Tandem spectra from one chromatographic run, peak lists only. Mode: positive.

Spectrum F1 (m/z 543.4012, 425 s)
strong (>30%): 534.8871 543.3994
medium (5-30%): 133.0842 329.2103 371.7945 491.3827 535.3882 535.8934 537.3643 537.8642

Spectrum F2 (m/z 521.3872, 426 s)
strong (>30%): 512.8738 521.3862
medium (5-30%): 133.0862 177.1072 457.1709 470.8500 513.3737 513.8784 515.3495 515.8533

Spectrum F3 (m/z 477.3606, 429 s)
strong (>30%): 468.8470 469.3433 471.3203 477.3600
medium (5-30%): 177.1101 277.1449 469.8429 470.3430 471.8232 475.3524

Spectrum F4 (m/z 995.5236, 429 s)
strong (>30%): 177.0908 201.1129 273.1702 377.1942 473.2682 577.3012 601.3188 777.4047
medium (5-30%): 111.0443 801.4302

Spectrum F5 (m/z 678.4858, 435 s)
strong (>30%): 678.4853
medium (5-30%): 194.1603 255.1396 311.2957 337.1029 351.0051 365.1370 366.1338 454.3274 675.5294

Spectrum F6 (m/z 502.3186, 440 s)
strong (>30%): 112.0887 141.1136 147.0428 162.0965 177.0924 206.0870 281.2343 370.0217 499.3746 500.3796

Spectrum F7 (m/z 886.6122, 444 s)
strong (>30%): 283.2631 284.2659 869.5841 886.6088
medium (5-30%): 177.0916 241.0862 285.2663 529.3531 551.3133 617.2014

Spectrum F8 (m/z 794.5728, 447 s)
strong (>30%): 283.2654 794.5709
medium (5-30%): 177.1181 210.1137 252.0496 303.1195 389.2456 781.5275 790.6041 791.6154

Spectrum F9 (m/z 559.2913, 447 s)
strong (>30%): 559.2891
medium (5-30%): 439.3466
weak (<5%): 142.9373 187.9745 245.2251 261.1064 277.8439 440.3674 455.3395 483.7938

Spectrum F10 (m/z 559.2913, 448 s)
strong (>30%): 559.2892
medium (5-30%): 142.9401 201.1255
weak (<5%): 241.0802 411.3011 474.3510 479.3956 480.4388 546.5438 557.0283

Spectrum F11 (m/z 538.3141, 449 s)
strong (>30%): 457.3490 458.3550
medium (5-30%): 259.1537 405.3501 441.2733 457.4139 459.3466 480.3236 498.4825 535.3301

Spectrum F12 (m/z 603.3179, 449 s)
strong (>30%): 603.3126
medium (5-30%): 126.0988 177.1156 178.0933 239.0902 262.1936 265.1041 350.1568 377.1912 483.3739

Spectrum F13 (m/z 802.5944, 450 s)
strong (>30%): 283.2638 802.5856
medium (5-30%): 227.1613 251.0512 284.2676 342.3288 413.1873 414.1910 785.5601 786.5568

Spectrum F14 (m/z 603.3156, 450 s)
strong (>30%): 603.3151
medium (5-30%): 483.3764 484.3705 499.3579
weak (<5%): 141.1164 142.9405 239.0846 524.4531 579.4395 591.8478

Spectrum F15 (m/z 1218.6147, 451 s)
strong (>30%): 1218.6094
medium (5-30%): 129.0539 501.3800 545.2331 603.3182 641.3167 695.3577 745.3445 1214.6205 1215.6515

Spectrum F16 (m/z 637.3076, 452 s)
strong (>30%): 637.3051
medium (5-30%): 147.1181 337.0222 501.3698 581.2416 582.2418
weak (<5%): 116.0816 338.0251 393.0850 525.1807

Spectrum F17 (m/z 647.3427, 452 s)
strong (>30%): 647.3417
medium (5-30%): 239.0861 527.3897 528.3943 543.3868
weak (<5%): 142.9382 195.0607 283.1093 287.1422 479.3328

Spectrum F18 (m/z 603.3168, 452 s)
strong (>30%): 603.3138
medium (5-30%): 107.0095 142.9382 195.0651 221.0730 265.1049 285.2815 483.3653 523.4210 524.4482

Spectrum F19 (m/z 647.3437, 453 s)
strong (>30%): 647.3409
medium (5-30%): 239.0858 527.3915
weak (<5%): 142.9378 177.1121 237.0701 265.1023 440.3353 528.3880 544.3943

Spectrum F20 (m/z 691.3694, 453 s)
strong (>30%): 691.3652
medium (5-30%): 149.0117 265.1084 276.1562 523.3550 571.4172 572.4216 589.4337 688.4612 689.4387

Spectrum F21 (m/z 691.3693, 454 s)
strong (>30%): 691.3669
medium (5-30%): 239.0887 571.4188 572.4238
weak (<5%): 142.9408 483.3760 527.3984 573.4217 611.4818 689.4907

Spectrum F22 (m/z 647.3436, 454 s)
strong (>30%): 647.3404
medium (5-30%): 347.2485 527.3911 528.3917 567.4478
weak (<5%): 142.9391 195.0572 243.1169 329.3023 391.2870

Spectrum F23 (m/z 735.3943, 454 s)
strong (>30%): 615.4469 735.3907
medium (5-30%): 616.4474 617.4571 633.4413 634.4540 635.4594
weak (<5%): 237.0900 239.0877 714.6636

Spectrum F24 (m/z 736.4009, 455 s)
strong (>30%): 615.4470 736.3963
medium (5-30%): 142.9388 233.1716 239.0885 347.2552 421.3033 435.3062 616.4490 618.4521

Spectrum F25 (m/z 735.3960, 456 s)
strong (>30%): 735.3926
medium (5-30%): 615.4434 616.4448
weak (<5%): 117.0899 525.2673 617.4437 631.4308 634.4700 635.4611 655.5063

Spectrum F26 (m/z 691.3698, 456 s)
strong (>30%): 691.3696
medium (5-30%): 133.0848 283.1133 413.2819 571.4149 572.4196 587.4122 687.5429 688.5356 689.5027

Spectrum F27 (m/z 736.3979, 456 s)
strong (>30%): 615.4420 616.4452 736.3940
medium (5-30%): 239.0899 243.1225 265.1100 617.4514 633.4542 635.4579 656.5147

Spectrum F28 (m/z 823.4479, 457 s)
strong (>30%): 703.5035 722.5099 823.4454
medium (5-30%): 309.2786 704.4979 721.5101 723.5145 724.5091 743.5580 821.5175

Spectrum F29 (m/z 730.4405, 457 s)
strong (>30%): 633.4529 634.4579
medium (5-30%): 615.4492 635.4625 636.4711
weak (<5%): 590.4406 650.4224 655.4785 726.4435 727.4821

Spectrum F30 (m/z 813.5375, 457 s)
strong (>30%): 716.5488 717.5537 721.5038
medium (5-30%): 301.2202 309.2765 401.2931 718.5555 722.5091 810.4948 811.5847

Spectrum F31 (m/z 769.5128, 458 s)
strong (>30%): 672.5254 677.4800
medium (5-30%): 158.1067 234.9456 279.8523 309.2720 555.3165 673.5331 674.5288 767.5206

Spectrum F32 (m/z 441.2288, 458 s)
strong (>30%): 441.2255
medium (5-30%): 135.1200 160.9872 188.1296 439.3188
weak (<5%): 151.0991 153.1314 189.0035 189.1636 401.3065

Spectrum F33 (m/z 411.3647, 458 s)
strong (>30%): 411.3616
medium (5-30%): 95.0874 107.0463 177.1181 239.1262 249.2294 251.0450 296.6880 409.2942 409.3404

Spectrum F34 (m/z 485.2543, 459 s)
strong (>30%): 485.2508
medium (5-30%): 209.1207 312.1755 337.6801 367.2505 425.3322 438.7958 469.3528 482.3677 483.3094

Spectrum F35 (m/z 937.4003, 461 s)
strong (>30%): 127.1523 142.1350 144.1094 255.3095 285.2526 453.3574 503.4704 509.3817 727.7603 921.3870

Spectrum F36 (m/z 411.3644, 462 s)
strong (>30%): 101.0764 105.1142 107.0805 121.1419 157.1482 273.1163 282.2080 364.4267 409.4159 409.4747

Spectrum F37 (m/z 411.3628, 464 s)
strong (>30%): 411.3604
medium (5-30%): 107.0548 137.1358 147.0454 163.1665 248.1792 287.8242 317.3218 339.2271 396.4178

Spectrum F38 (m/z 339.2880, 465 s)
strong (>30%): 337.1035 339.2868
medium (5-30%): 116.0316 153.1317 163.0776 173.0407 174.9867 185.0070 213.0462 219.2191

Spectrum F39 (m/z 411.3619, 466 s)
strong (>30%): 411.3628
medium (5-30%): 91.0673 96.0904 117.0704 171.1186 251.0486 289.2189 339.2127 342.2551 396.4152

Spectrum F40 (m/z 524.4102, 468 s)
strong (>30%): 283.1796 354.8973 479.3986 521.3423 522.3539 524.4159
medium (5-30%): 123.0807 177.1118 237.9539 284.1862

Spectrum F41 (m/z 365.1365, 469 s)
strong (>30%): 365.1365
weak (<5%): 163.0802 260.0089 285.2833 357.2349 361.2327

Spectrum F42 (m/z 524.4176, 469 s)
strong (>30%): 230.1977 283.1738 479.3852 483.3392 487.3425 521.2125 521.3478 522.3461 524.4191
medium (5-30%): 522.2168

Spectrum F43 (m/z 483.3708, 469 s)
strong (>30%): 481.3653 483.3712
medium (5-30%): 125.0969 189.1126 227.1298 435.3635 436.3667 467.3750 480.3787 481.3011

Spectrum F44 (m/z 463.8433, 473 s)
strong (>30%): 173.1539 383.3129
medium (5-30%): 115.1095 214.1562 369.2594 384.3148 453.3484 455.3292 455.8298 463.8431

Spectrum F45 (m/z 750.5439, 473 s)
strong (>30%): 115.1121 117.0914 750.5411
medium (5-30%): 173.1534 214.1532 231.1926 243.1776 301.7166 743.0585 743.5724

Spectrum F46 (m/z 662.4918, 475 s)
strong (>30%): 662.4901
medium (5-30%): 91.0559 145.1238 146.1233 221.1367 227.1941 289.2257 658.5400 659.5411 659.7567

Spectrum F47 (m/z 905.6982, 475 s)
strong (>30%): 905.6935
medium (5-30%): 173.1339 173.1538 231.1942 283.2615 289.2404 347.2842 383.3064 887.6924 903.6763

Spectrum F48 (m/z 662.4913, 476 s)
strong (>30%): 662.4869
medium (5-30%): 117.0898 233.1754 234.8177 244.1614 255.2382 455.3368 601.3362 659.5334 659.7974

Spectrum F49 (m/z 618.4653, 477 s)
strong (>30%): 618.4633
medium (5-30%): 155.0716 189.0445 227.1995 257.1411 489.3545 572.9106 598.4789 599.4735 615.5036

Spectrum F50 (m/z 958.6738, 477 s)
strong (>30%): 311.2949 958.6660
medium (5-30%): 95.0873 125.0663 171.1364 193.1257 227.2023 312.2494 312.2996 956.6524

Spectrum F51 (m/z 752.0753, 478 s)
strong (>30%): 752.0691
medium (5-30%): 115.1133 117.0909 173.1549 175.1331 233.1512 385.2355 386.2374 743.0583 744.0699

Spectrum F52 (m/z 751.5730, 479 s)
strong (>30%): 751.5724
medium (5-30%): 115.1131 117.0905 173.1518 231.1947 233.1753 386.2245 411.2151 743.5649 749.4106

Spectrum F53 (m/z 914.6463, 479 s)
strong (>30%): 311.2942 914.6404
medium (5-30%): 99.0442 171.1400 178.0942 227.2001 269.7186 312.2975 529.2740 911.6584

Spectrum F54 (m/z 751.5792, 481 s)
strong (>30%): 751.5712
medium (5-30%): 115.1127 117.0908 157.1208 173.1553 233.1784 429.2856 743.0568 749.4166 749.4891

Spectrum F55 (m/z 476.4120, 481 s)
strong (>30%): 463.3997
medium (5-30%): 133.0862 135.1180 149.1339 177.0933 201.1618 221.1380 239.1498 313.3108 441.3677

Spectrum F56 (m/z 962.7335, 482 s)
strong (>30%): 962.7334
medium (5-30%): 139.0727 173.1525 227.2000 244.0464 311.2940 312.2983 431.2694 445.2160 858.1347

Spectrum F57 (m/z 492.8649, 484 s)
strong (>30%): 115.1120 173.1535 231.1965 269.7160 481.8748 482.3738 484.3474 484.8481 490.3863 492.8602

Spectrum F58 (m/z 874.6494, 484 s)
strong (>30%): 311.2943 874.6467
medium (5-30%): 165.1329 227.2012 312.2962 326.2159 385.7703 594.2828 827.2643 833.6068

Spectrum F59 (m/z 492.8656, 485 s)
strong (>30%): 115.1120 173.1545 481.8705 482.3739 484.3502 484.8518 490.3848 492.8629
medium (5-30%): 214.1576 243.1768

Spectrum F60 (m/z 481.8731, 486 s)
strong (>30%): 115.1121 173.1537 177.0927 214.1561 231.1962 233.1813 481.8737
medium (5-30%): 251.1886 298.7368 383.3342

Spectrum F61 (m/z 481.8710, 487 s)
strong (>30%): 173.1524 177.0898 214.1528 231.1949 233.1782 270.2215 289.2357 298.7416 347.2837 481.8678

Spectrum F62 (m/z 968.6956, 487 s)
strong (>30%): 968.6919
medium (5-30%): 964.7405 965.7497
weak (<5%): 173.1535 231.1959 232.1981 368.4271 881.5239 956.6517 965.1541

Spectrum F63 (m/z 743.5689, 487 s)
strong (>30%): 311.2931 743.5652
medium (5-30%): 115.1089 116.1129 173.1558 231.1976 260.2401 312.2984 405.3251 560.5184

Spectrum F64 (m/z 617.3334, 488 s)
strong (>30%): 617.3312
medium (5-30%): 115.0782 133.0961 287.1541 377.1883 491.2603 497.3796 498.3823 538.4674 615.4476

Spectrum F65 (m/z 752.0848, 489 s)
strong (>30%): 115.1127 117.0904 173.1541 175.1328 749.4088 750.5161
medium (5-30%): 116.1162 231.1957 233.1756 743.5815

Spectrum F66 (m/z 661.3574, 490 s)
strong (>30%): 661.3580
medium (5-30%): 195.0643 216.1827 303.1642 337.1100 541.4089 542.4076 557.3961 607.4826 659.4681

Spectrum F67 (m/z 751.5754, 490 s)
strong (>30%): 751.5696
medium (5-30%): 115.1119 117.0927 173.1547 231.1952 233.1753 749.4081
weak (<5%): 116.1171 174.1557 187.1166

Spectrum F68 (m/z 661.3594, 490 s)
strong (>30%): 661.3571
medium (5-30%): 105.0333 541.4091 557.4052 659.4749
weak (<5%): 109.0677 287.1458 365.1407 405.2950 653.0784

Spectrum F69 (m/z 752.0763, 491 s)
strong (>30%): 752.0725
medium (5-30%): 115.1108 117.0927 173.1543 233.1731 743.5491 749.4083 749.4745 750.4177 750.4905

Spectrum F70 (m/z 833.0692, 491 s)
strong (>30%): 227.2005 833.0626
medium (5-30%): 99.0834 133.0883 144.0757 177.1140 199.1705 228.2038 507.2733 830.5840

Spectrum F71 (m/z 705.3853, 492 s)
strong (>30%): 705.3818
medium (5-30%): 239.0859 365.1358 585.4334 586.4384 601.4140 625.4897 626.4924
weak (<5%): 122.0725 333.2302

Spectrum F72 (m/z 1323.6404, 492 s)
strong (>30%): 1321.6248 1323.6331
medium (5-30%): 133.0870 287.1296 600.2396 600.2932 745.3491 746.3505 800.4018 946.4512

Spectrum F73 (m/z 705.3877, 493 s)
strong (>30%): 705.3826
medium (5-30%): 585.4338
weak (<5%): 239.0859 243.1193 283.2649 287.1508 309.1249 586.4366 587.4338 605.4479

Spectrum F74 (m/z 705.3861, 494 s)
strong (>30%): 705.3828
medium (5-30%): 585.4345 586.4370
weak (<5%): 195.0611 309.1245 327.1380 587.4473 605.4503 625.4235 625.4840

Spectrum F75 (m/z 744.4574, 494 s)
strong (>30%): 647.4707 648.4738
medium (5-30%): 117.0918 173.1548 227.2014 228.2060 231.1973 233.1734 629.4568 649.4772

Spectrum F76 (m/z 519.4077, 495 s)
strong (>30%): 115.1114 173.1545 510.8918 511.3947 511.8959 513.3673 519.4075
medium (5-30%): 231.1966 311.2956 513.8708

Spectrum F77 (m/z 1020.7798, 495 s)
strong (>30%): 1020.7758
medium (5-30%): 173.1539 231.1954 289.2430 291.2170 463.3473 1003.7565
weak (<5%): 115.1124 359.2513 518.3095

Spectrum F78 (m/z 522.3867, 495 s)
strong (>30%): 173.1537 510.8933 511.3921 511.8947 513.3713 513.8734 514.3721 519.4063 519.9089 522.3851

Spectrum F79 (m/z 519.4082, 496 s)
strong (>30%): 173.1534 510.8928 511.3931 513.3731 519.4068
medium (5-30%): 115.1123 231.1973 243.1771 511.8960 513.8693

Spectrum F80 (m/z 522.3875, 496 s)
strong (>30%): 173.1541 231.1945 510.8927 511.3944 513.3716 519.4038 519.9058 522.3839
medium (5-30%): 214.1571 513.8740

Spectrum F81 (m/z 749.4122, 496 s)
strong (>30%): 629.4611 749.4082
medium (5-30%): 115.1137 173.1519 227.2008 228.2043 231.1970 269.7176 630.4617 747.4777

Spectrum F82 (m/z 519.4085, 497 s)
strong (>30%): 173.1539 510.8923 511.3918 513.3684 513.8738 519.4050
medium (5-30%): 115.1123 233.1748 272.1971 511.8935

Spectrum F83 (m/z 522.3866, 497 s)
strong (>30%): 173.1541 510.8928 511.3920 513.3699 519.4035 519.9091 522.3846
medium (5-30%): 243.1770 511.8969 513.8722

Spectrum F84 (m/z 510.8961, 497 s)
strong (>30%): 115.1105 173.1540 214.1555 231.1935 269.7204 405.3165 510.8912
medium (5-30%): 159.1382 233.1727 508.3678

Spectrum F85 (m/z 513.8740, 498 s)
strong (>30%): 115.1126 173.1541 214.1557 233.1729 243.1754 269.7243 301.2160 511.3947 511.8955
medium (5-30%): 231.1971

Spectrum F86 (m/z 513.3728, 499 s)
strong (>30%): 115.1134 117.0905 173.1534 175.1333 185.1357 231.1957 233.1745
medium (5-30%): 174.1545 203.1633 289.2411

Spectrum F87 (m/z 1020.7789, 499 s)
strong (>30%): 1020.7748
medium (5-30%): 173.1546 231.1986
weak (<5%): 115.1115 117.0922 232.1967 289.2372 290.2421 407.2956 1003.7363

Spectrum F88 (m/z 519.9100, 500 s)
strong (>30%): 173.1533 510.8925 511.3937 513.3701 519.9085
medium (5-30%): 115.1127 231.1964 269.7196 511.8945 513.8749

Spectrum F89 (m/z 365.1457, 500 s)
strong (>30%): 124.0818 141.1175 201.8788 206.1926 255.7243 329.9393

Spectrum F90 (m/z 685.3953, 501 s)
strong (>30%): 685.3935
medium (5-30%): 111.0470 121.1013 142.1112 227.1989 320.2466 327.7581 415.3334 499.3222 542.3728

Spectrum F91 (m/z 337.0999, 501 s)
strong (>30%): 141.1317 175.1391 335.1890

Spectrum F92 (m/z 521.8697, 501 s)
strong (>30%): 115.1130 117.0911 173.1552 272.2027 510.8942 511.3911 511.8988 513.3699 519.4019 519.9017

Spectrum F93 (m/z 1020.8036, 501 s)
strong (>30%): 111.0449 117.0897 173.1559 233.1741 233.9532 249.2042 1003.7288 1003.7728 1018.0528 1018.5343

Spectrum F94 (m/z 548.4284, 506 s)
strong (>30%): 539.9137 540.4133 548.4247
medium (5-30%): 173.1515 175.1316 192.1569 298.7430 540.9214 541.4178 542.3859

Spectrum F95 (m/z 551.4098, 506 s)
strong (>30%): 539.9147 540.4153 548.4264 548.9282 551.4046
medium (5-30%): 115.1126 540.9177 542.3889 543.3898 549.4257

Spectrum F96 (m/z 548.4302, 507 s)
strong (>30%): 539.9128 540.4167 548.4276
medium (5-30%): 115.1116 173.1532 231.1976 269.7172 540.9155 542.3905 542.8917

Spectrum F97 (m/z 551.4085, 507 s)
strong (>30%): 173.1539 539.9139 540.4150 540.9171 542.3920 548.4262 548.9274 549.4337 551.4076
medium (5-30%): 542.8942

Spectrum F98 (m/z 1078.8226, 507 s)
strong (>30%): 1078.8165
medium (5-30%): 173.1547 231.1970
weak (<5%): 157.1232 227.1909 347.2744 366.0966 389.2061 699.4427 1075.8232

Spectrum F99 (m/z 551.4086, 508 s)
strong (>30%): 173.1537 539.9128 540.4151 548.4265 548.9282 551.4062
medium (5-30%): 540.9158 542.3907 542.8909 549.4287

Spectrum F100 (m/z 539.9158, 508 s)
strong (>30%): 115.1124 117.0916 173.1550 231.1950 233.1733 269.7201 289.2375 298.7386 539.9130
medium (5-30%): 243.1762

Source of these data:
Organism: Homo sapiens
Mass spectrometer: maXis
Sample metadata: material: skin swab
Dataset: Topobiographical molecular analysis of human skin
